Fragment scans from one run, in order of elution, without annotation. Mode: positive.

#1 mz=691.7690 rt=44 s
121.0258/8 126.0524/10
144.0652/4 151.0368/6
167.0313/22 178.0483/5
179.0321/6 186.0726/11
196.0578/5 197.0430/23
201.1219/14 204.0842/22
214.0675/8 215.0550/8
217.1152/4 219.1322/12
256.0798/13 274.0905/100
275.0940/11 292.1019/26
300.1189/11 318.1264/6
366.1384/6 399.1851/11
417.1970/9 435.2087/26
436.2093/5 495.1848/10

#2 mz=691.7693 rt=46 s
121.0250/12 126.0523/14
138.0535/6 151.0364/7
167.0325/24 179.0323/6
186.0741/19 196.0579/9
197.0434/19 201.1183/6
204.0835/18 214.0685/11
215.0529/9 219.1304/26
232.0808/7 244.0918/6
256.0790/13 274.0895/100
275.0941/14 292.1021/26
300.1176/8 318.1307/6
381.1708/6 399.1819/8
417.1900/7 435.2039/25
436.2088/9 495.1814/7

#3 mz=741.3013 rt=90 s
121.0272/8 126.0517/8
167.0320/19 186.0755/11
189.0839/12 196.0593/9
197.0419/16 201.1205/5
204.0862/19 214.0695/5
215.0521/12 229.1146/11
232.0785/6 256.0799/11
274.0913/100 275.0927/13
288.1521/7 292.1013/40
306.1623/16 316.1472/10
366.1406/7 399.1831/9
417.1952/9 495.1816/9
498.2556/9 516.2672/6
534.2757/50 535.2790/14

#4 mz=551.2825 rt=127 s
84.0800/6 120.0789/100
121.0817/11 129.0999/20
130.0837/11 147.1100/19
186.1208/9 187.1073/4
204.1321/43 205.1333/5
207.1104/7 217.0945/8
235.1055/3 261.1223/23
262.1232/5 273.1536/4
274.1176/4 291.1651/54
292.1702/7 320.1590/3
330.1426/8 348.1559/3
387.1686/3 420.2235/3
438.2339/18 439.2354/5
533.2708/4 551.2823/92

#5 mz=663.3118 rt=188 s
136.0733/12 145.0584/17
155.0794/15 175.1164/28
185.0911/10 198.0867/6
202.0801/15 205.0977/8
216.0963/6 242.1107/6
263.1377/6 268.1636/8
285.1177/15 303.1279/10
314.6725/7 341.1451/6
361.1796/7 368.1553/15
383.2259/10 386.1657/20
459.2183/6 499.1964/6
517.2058/10 531.2896/9
611.3155/7 628.3405/100
629.3435/34 630.3483/6

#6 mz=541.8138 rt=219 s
70.0660/22 86.0949/73
120.0785/35 136.0729/65
148.0006/27 155.0808/19
171.1109/42 183.1455/28
187.1051/35 189.1336/26
197.1259/29 215.1369/52
229.1521/59 249.1570/42
270.1064/100 272.1215/23
277.1522/44 300.1553/27
301.1506/19 318.1816/20
341.1823/40 369.1764/55
400.2177/95 400.7205/46
431.2614/22 488.2339/43
530.3337/39 540.2302/65

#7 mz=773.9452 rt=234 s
126.0200/20 161.1301/3
208.0609/3 319.2413/4
337.2515/20 338.2548/5
355.2623/13 356.2661/4
373.2714/3 450.2674/3
462.2668/58 463.2700/17
464.2681/5 480.2773/100
481.2808/30 482.2786/9
498.2877/11 499.2919/4
516.2994/4

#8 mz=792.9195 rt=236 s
126.0194/44 159.1167/6
161.1303/5 208.0611/5
215.1760/4 319.2397/6
337.2509/33 338.2544/10
355.2605/20 356.2649/6
462.2671/69 463.2701/19
464.2659/6 480.2770/100
481.2809/31 482.2822/6
498.2850/9 500.2133/43
501.2148/10 502.2119/4
518.2236/29 519.2245/8
520.2192/5 536.2360/27
537.2397/9 538.2391/5
538.2838/4 661.2519/4

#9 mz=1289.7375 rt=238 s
126.0201/3 337.2514/2
355.2614/2 462.2667/19
463.2696/6 480.2773/100
481.2807/28 482.2789/8
498.2878/18 499.2928/5
516.2987/9 517.3006/2
1031.5923/19 1032.5958/11
1033.5941/5

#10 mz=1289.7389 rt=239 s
126.0193/3 337.2528/2
462.2668/20 463.2698/6
480.2773/100 481.2807/27
482.2787/9 498.2877/20
499.2915/6 500.2898/2
516.2991/8 517.3025/2
1031.5934/22 1032.5967/12
1033.5951/6 1034.5950/2

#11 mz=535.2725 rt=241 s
126.0203/37 148.0015/100
159.1165/8 161.1301/6
173.1299/5 185.1311/5
199.1444/6 208.0622/7
213.1596/5 319.2405/8
335.2380/7 337.2504/21
338.2570/5 355.2632/11
395.2536/5 413.2625/9
460.2477/6 462.2663/40
463.2715/11 480.2779/19
481.2803/5 484.2475/17
500.2153/17 502.2592/21
518.2240/35 519.2275/9
520.2661/15 521.2721/5

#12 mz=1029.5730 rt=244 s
335.2357/12 336.2391/3
353.2462/5 460.2510/23
461.2540/7 462.2600/3
478.2618/50 479.2646/14
480.2661/5 496.2723/100
497.2755/29 498.2743/8
514.2830/51 515.2863/15
516.2855/4 1027.5616/11
1029.5670/4

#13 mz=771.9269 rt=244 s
126.0203/5 227.1409/5
253.1566/4 317.2253/7
335.2357/49 336.2388/12
337.2453/2 352.1563/4
353.2460/20 354.2499/6
371.2564/5 378.1717/4
460.2510/52 461.2536/14
462.2623/6 478.2617/81
479.2643/22 480.2668/8
496.2722/100 497.2755/26
498.2745/8 514.2820/26
515.2866/8 516.2829/3

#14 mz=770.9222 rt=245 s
126.0197/6 227.1407/6
253.1560/3 317.2238/8
318.2289/2 335.2356/49
336.2392/13 352.1584/5
353.2468/22 354.2498/7
371.2565/6 378.1727/7
460.2518/54 461.2543/14
462.2561/6 478.2616/87
479.2645/27 480.2666/9
481.2725/2 496.2723/100
497.2771/29 498.2699/9
514.2828/32 515.2880/11
516.2836/3

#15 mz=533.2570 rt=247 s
126.0196/20 148.0020/100
159.1143/7 208.0630/11
227.1415/13 253.1929/17
255.2080/26 293.2256/8
307.2409/10 317.2254/11
335.2358/57 336.2402/9
353.2446/30 354.2522/10
371.2568/8 393.2404/13
411.2505/49 412.2498/9
460.2531/36 461.2556/10
462.2612/6 478.2620/47
479.2652/13 496.2752/21
500.2448/23 501.2520/11
518.2557/44 519.2621/7

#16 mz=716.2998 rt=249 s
159.0884/2 229.1542/2
536.2371/4 537.2444/3
552.2315/2 553.2368/1
554.2429/24 555.2490/9
556.2416/2 572.2606/2
714.3627/1 716.2990/100

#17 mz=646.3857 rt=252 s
70.0662/5 86.0961/9
155.0796/8 159.0876/5
199.1785/20 215.1377/100
216.1397/10 227.1749/24
230.0742/5 243.1673/5
268.1639/7 286.1760/9
301.1151/5 382.2075/9
400.1832/6 451.2275/7
497.2365/11 540.2765/6
547.3824/26 548.3877/7
552.2426/5 554.2458/31
555.2457/9 556.2487/5
565.4011/13 568.2762/10
572.2629/7 639.3366/6

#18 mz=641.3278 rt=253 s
120.0787/2 123.0554/1
126.0211/2 197.1284/2
208.0634/1 211.1469/1
215.1396/3 229.1220/1
229.1521/1 243.1696/1
337.2482/1 462.2672/2
464.2758/3 465.1802/2
466.1929/1 498.3052/2
516.3096/11 517.3118/3
526.2539/1 552.2306/2
554.2454/4 555.2474/1
570.2418/2 572.2556/2
623.3100/3 624.3197/2
625.3105/1 641.3262/100

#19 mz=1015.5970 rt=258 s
319.2411/2 337.2517/16
338.2546/4 462.2669/100
463.2701/29 464.2778/17
465.2822/4 480.2775/63
481.2808/19 482.2831/7
498.2877/28 499.2916/9
500.2935/3 516.2992/10
517.3021/3

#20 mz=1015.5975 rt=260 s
126.0203/3 319.2409/2
337.2519/14 338.2544/4
462.2665/100 463.2696/27
464.2703/10 465.2768/3
480.2772/55 481.2803/14
482.2779/5 496.3081/4
497.3145/3 498.2881/24
499.2923/7 500.2882/3
516.2990/9 517.3029/3

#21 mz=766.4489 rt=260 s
126.0193/4 208.0614/2
227.1438/4 319.2402/6
320.2426/3 337.2515/27
338.2546/9 339.2617/2
462.2670/100 463.2697/28
464.2774/12 465.2812/5
480.2766/31 481.2794/10
482.2794/3 498.2885/9
499.2914/3 516.3006/2

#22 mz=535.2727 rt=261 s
126.0202/12 148.0015/39
159.1138/5 199.1440/3
208.0623/8 209.1294/4
213.1611/5 227.1411/10
227.1763/4 319.2411/11
320.2454/4 337.2509/42
338.2542/10 395.2552/9
413.2653/17 462.2665/100
463.2699/28 464.2711/6
480.2776/10 481.2739/3
484.2468/21 485.2517/5
500.2141/22 501.2195/6
502.2592/14 518.2237/15
519.2256/5 520.2693/8

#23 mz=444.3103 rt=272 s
81.0684/3 123.1161/3
159.0862/3 175.0735/4
215.0685/4 216.0760/32
217.0843/100 218.0853/11
245.0824/3 247.0951/38
248.1019/4 273.0694/4
291.0853/13 372.1928/40
373.1969/5

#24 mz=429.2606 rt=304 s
119.0841/5 429.2601/100

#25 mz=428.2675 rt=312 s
119.0839/2 145.0981/4
147.1151/4 159.1157/4
161.1298/4 173.1308/3
199.1459/5 213.1624/6
227.1424/2 227.1770/5
245.1516/6 247.1668/4
254.2014/4 255.2084/2
261.1820/2 273.1830/2
319.2393/2 337.2509/5
355.2621/100 356.2659/25
357.2680/3 373.2737/4
393.2091/4 411.2200/15
412.2251/4

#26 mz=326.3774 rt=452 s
186.2202/23 326.3777/100

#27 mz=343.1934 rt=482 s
183.0304/6 229.0715/5
343.1924/100

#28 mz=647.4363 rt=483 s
343.1926/100 344.1965/22
345.1965/4 345.2352/6
361.2033/42 362.2078/10

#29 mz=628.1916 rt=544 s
73.0470/7 149.0414/10
167.0542/8 207.0305/5
223.0624/60 224.0626/8
225.0464/16 226.0486/6
227.0399/7 281.0510/12
285.0073/34 286.0087/10
297.0827/13 299.0587/44
300.0580/13 301.0542/11
341.0148/6 355.0682/100
356.0698/40 357.0689/19
359.0262/26 360.0249/9
371.1013/21 372.0966/7
373.0832/5 429.0864/11
430.0885/8 625.0358/9

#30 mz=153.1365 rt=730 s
96.0791/12 98.0840/4
111.0904/10 125.1052/8
153.1369/100

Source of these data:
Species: Mus musculus
Instrument: impact
Study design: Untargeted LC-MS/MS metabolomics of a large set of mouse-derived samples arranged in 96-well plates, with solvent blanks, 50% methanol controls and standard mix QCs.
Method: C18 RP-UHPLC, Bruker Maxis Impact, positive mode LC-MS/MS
